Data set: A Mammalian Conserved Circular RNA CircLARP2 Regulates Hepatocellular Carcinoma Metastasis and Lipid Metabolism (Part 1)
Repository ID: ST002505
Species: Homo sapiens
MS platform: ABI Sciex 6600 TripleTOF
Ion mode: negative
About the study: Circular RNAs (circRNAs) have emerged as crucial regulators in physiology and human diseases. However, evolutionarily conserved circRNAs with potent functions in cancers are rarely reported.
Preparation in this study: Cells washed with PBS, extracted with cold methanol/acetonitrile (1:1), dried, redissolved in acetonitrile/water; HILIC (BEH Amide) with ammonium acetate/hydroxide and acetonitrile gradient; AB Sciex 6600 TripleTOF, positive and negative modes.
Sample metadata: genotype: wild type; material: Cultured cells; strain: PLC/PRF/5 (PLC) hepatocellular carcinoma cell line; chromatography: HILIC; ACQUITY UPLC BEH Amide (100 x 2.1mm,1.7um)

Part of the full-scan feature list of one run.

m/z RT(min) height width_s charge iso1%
1030.7915 14.80 1.1e5 9 1 67
1188.6560 14.80 1.1e5 11 1 62
1182.6396 14.80 1.0e5 11 1 47
226.9668 14.82 2.5e5 54 - -
957.7697 14.82 1.3e5 8 1 58
721.6023 14.82 1.2e5 9 1 65
974.6649 14.82 1.2e5 12 1 59
955.7140 14.84 1.4e6 10 1 62
1023.7018 14.84 5.9e5 10 1 58
827.7046 14.84 5.5e5 10 1 52
980.7736 14.84 4.0e5 12 1 68
1091.6897 14.84 2.7e5 11 1 61
877.6975 14.84 2.3e5 10 1 56
852.6528 14.84 1.9e5 8 1 59
1017.6850 14.84 1.8e5 10 1 48
966.7210 14.84 1.6e5 9 1 59
945.6841 14.84 1.3e5 11 1 61
1085.6735 14.84 1.2e5 11 1 76
1006.7891 14.86 1.4e5 21 - -
1159.6772 14.86 1.3e5 11 1 49
983.7844 14.88 5.5e5 10 1 62
1012.7747 14.89 4.6e5 17 1 68
1051.7715 14.89 1.4e5 10 1 59
225.8978 14.91 1.4e5 46 - -
1009.8001 14.93 2.4e5 14 1 68
232.9153 14.93 1.6e5 47 - -
442.8960 14.93 1.4e5 23 - -
668.6152 14.95 4.5e5 8 1 54
300.9033 14.95 2.2e5 46 - -
1038.7919 14.95 2.1e5 20 1 73
372.9030 14.95 1.8e5 99 - -
264.9354 14.95 1.4e5 99 - -
371.9024 14.95 1.3e5 49 - -
248.9613 14.97 1.4e6 100 - -
316.9491 14.97 1.3e6 97 - -
384.9369 14.97 6.7e5 96 - -
854.6687 14.97 6.2e5 9 1 63
368.8910 14.97 2.0e5 48 - -
588.9003 14.97 1.4e5 15 - -
400.9106 14.97 1.4e5 46 - -
862.6947 14.97 1.2e5 14 1 48
439.8901 14.97 1.1e5 40 - -
306.9203 14.98 3.0e5 47 - -
922.6566 14.98 1.5e5 10 1 68
699.6293 14.98 1.3e5 8 1 44
628.6070 14.98 1.1e5 8 1 59
556.8837 14.98 1.1e5 39 - -
468.8986 14.98 1.0e5 26 - -
672.6104 15.00 3.7e5 8 1 45
636.6330 15.00 1.8e5 8 1 42
1048.7967 15.00 1.7e5 7 1 60
436.8791 15.00 1.3e5 36 - -
652.6277 15.02 1.4e6 7 1 46
802.5634 15.02 2.7e5 7 1 42
642.5990 15.02 2.1e5 5 1 43
910.7402 15.02 1.6e5 6 1 54
704.6594 15.02 1.5e5 7 1 58
508.8779 15.02 1.4e5 75 - -
962.7624 15.02 1.3e5 7 - -
674.6482 15.04 9.6e5 6 1 51
737.6453 15.04 6.9e5 5 - -
446.9076 15.04 4.3e5 96 - -
788.6426 15.04 4.2e5 5 1 53
964.6279 15.04 4.1e5 7 1 57
834.6318 15.04 2.5e5 5 1 63
1032.6139 15.04 2.1e5 5 1 66
958.6113 15.04 1.3e5 5 1 44
886.6108 15.04 1.3e5 5 1 66
1026.5994 15.04 1.2e5 5 - -
1007.7934 15.04 1.1e5 17 - -
896.6395 15.05 9.7e5 6 1 58
1011.7657 15.05 3.6e5 12 - -
1037.7838 15.05 1.7e5 15 - -
352.9214 15.05 1.3e5 44 - -
650.8710 15.05 1.2e5 12 - -
333.9395 15.05 1.2e5 44 - -
414.8912 15.05 1.1e5 66 - -
874.6944 15.07 6.7e5 7 1 62
304.9152 15.07 6.3e5 100 - -
878.6649 15.07 2.5e5 6 - -
1361.2665 15.07 1.5e5 4 - -
1367.9065 15.07 1.3e5 15 1 67
952.7102 15.09 1.4e6 8 1 52
203.0604 15.09 5.1e5 105 - -
1020.6989 15.09 4.8e5 8 1 54
830.6100 15.09 4.2e5 8 1 42
1478.2908 15.09 1.8e5 5 1 108
1088.6845 15.09 1.1e5 4 - -
777.5483 15.11 5.4e5 12 1 34
824.5956 15.11 2.7e5 8 1 46
728.5584 15.11 2.5e5 12 1 46
731.5598 15.11 1.4e5 9 - -
765.6044 15.11 1.2e5 5 - -
694.9742 15.12 9.2e5 6 1 48
392.3912 15.12 5.6e5 7 1 36
733.6479 15.12 5.1e5 8 1 62
1534.3631 15.12 2.5e5 6 1 95
220.1469 15.12 1.6e5 7 - -
778.5962 15.12 1.5e5 7 - -
1060.7912 15.12 1.1e5 8 - -
942.8160 15.12 1.0e5 6 - -
738.6648 15.14 1.1e6 9 1 45
1412.2641 15.14 4.8e5 6 1 95
724.6481 15.14 2.2e5 7 1 41
440.8904 15.14 2.0e5 73 - -
736.6477 15.14 1.7e5 6 - -
764.6017 15.14 1.6e5 9 - -
1480.2518 15.14 1.4e5 6 1 118
618.6234 15.14 1.2e5 8 - -
1334.2480 15.16 1.1e6 9 1 90
776.5457 15.16 9.3e5 12 - -
793.5548 15.16 6.2e5 11 1 56
1351.1825 15.16 1.7e5 9 1 83
1362.2718 15.16 1.6e5 8 - -
716.6217 15.16 1.5e5 6 - -
1014.7932 15.17 7.1e5 10 1 58
900.7106 15.17 3.0e5 16 1 74
926.7256 15.17 2.3e5 12 1 56
861.5443 15.17 1.8e5 10 1 61
1417.9212 15.17 1.8e5 9 1 65
752.5977 15.17 1.5e5 9 - -
217.1126 15.17 1.1e5 86 - -
956.7344 15.17 1.0e5 10 - -
817.6531 15.19 8.4e5 6 1 58
988.7777 15.19 7.2e5 9 1 72
452.9247 15.19 4.3e5 30 - -
520.9122 15.19 3.0e5 27 - -
514.8951 15.19 2.9e5 29 - -
288.9376 15.19 2.1e5 34 - -
1056.7638 15.19 1.9e5 5 - -
783.5267 15.19 1.6e5 14 1 58
885.6443 15.19 1.5e5 5 1 54
582.8826 15.19 1.5e5 74 - -
556.8836 15.19 1.3e5 30 - -
395.9102 15.19 1.1e5 21 - -
378.9199 15.21 9.2e5 97 - -
238.9323 15.21 2.4e5 45 - -
1040.8101 15.21 1.9e5 8 - -
218.9827 15.21 1.9e5 99 - -
488.8964 15.21 1.7e5 52 - -
400.9107 15.21 1.5e5 28 - -
394.8928 15.21 1.2e5 89 - -
278.9159 15.21 1.1e5 20 - -
300.9033 15.23 2.2e5 45 - -
420.9087 15.23 2.0e5 67 - -
332.9233 15.23 1.8e5 49 - -
442.8960 15.23 1.6e5 27 - -
362.9421 15.23 1.5e5 94 - -
1082.7793 15.23 1.2e5 8 1 81
938.7628 15.24 6.9e5 8 1 55
930.7208 15.24 3.0e5 16 1 56
1006.7486 15.24 1.6e5 8 1 61
308.9173 15.24 1.3e5 43 - -
436.8791 15.24 1.2e5 43 - -
971.7836 15.24 1.1e5 8 1 64
680.6229 15.24 1.0e5 6 - -
710.6265 15.26 4.3e5 8 - -
374.9081 15.26 2.1e5 46 - -
1443.9392 15.26 1.5e5 12 1 88
306.9203 15.28 3.6e5 45 - -
1032.7645 15.28 1.2e5 11 1 77
510.8839 15.28 1.1e5 26 - -
468.8987 15.28 1.0e5 44 - -
504.8674 15.28 1.0e5 30 - -
964.7789 15.30 5.6e5 12 1 67
368.8911 15.30 2.0e5 43 - -
439.8901 15.30 1.2e5 43 - -
288.9540 15.30 1.1e5 43 - -
997.8006 15.31 1.9e5 11 1 60
1339.8752 15.35 1.3e5 10 1 82
1317.8931 15.37 4.3e5 10 1 79
723.6736 15.37 1.2e5 6 - -
1394.9244 15.39 3.2e5 15 - -
876.7108 15.39 3.0e5 11 1 53
790.5612 15.39 2.5e5 8 1 51
662.6487 15.41 7.9e5 7 1 47
776.6419 15.41 4.2e5 7 - -
886.7397 15.41 2.1e5 7 - -
1501.8672 15.41 1.4e5 11 1 75
1415.9054 15.41 1.2e5 10 1 89
1470.9581 15.41 1.0e5 9 - -
1365.8898 15.42 7.9e5 10 1 83
902.7253 15.42 3.1e5 16 1 62
1433.8763 15.42 2.7e5 10 1 82
333.9395 15.42 1.1e5 44 - -
650.6482 15.44 7.3e5 7 1 48
713.6444 15.44 6.5e5 7 1 44
764.6418 15.44 3.5e5 7 1 61
778.5611 15.44 2.0e5 7 1 46
371.9025 15.44 1.5e5 44 - -
666.6433 15.46 5.5e5 8 1 44
810.6320 15.46 3.0e5 7 1 57
812.6597 15.48 1.8e5 13 1 56
734.6700 15.48 1.2e5 7 1 72
1420.9414 15.49 5.5e5 13 - -
664.6279 15.49 3.0e5 6 1 54
1441.9211 15.49 1.7e5 10 1 98
740.6811 15.49 1.6e5 9 1 52
842.6680 15.49 1.2e5 9 1 60
1391.9052 15.51 1.3e6 9 1 87
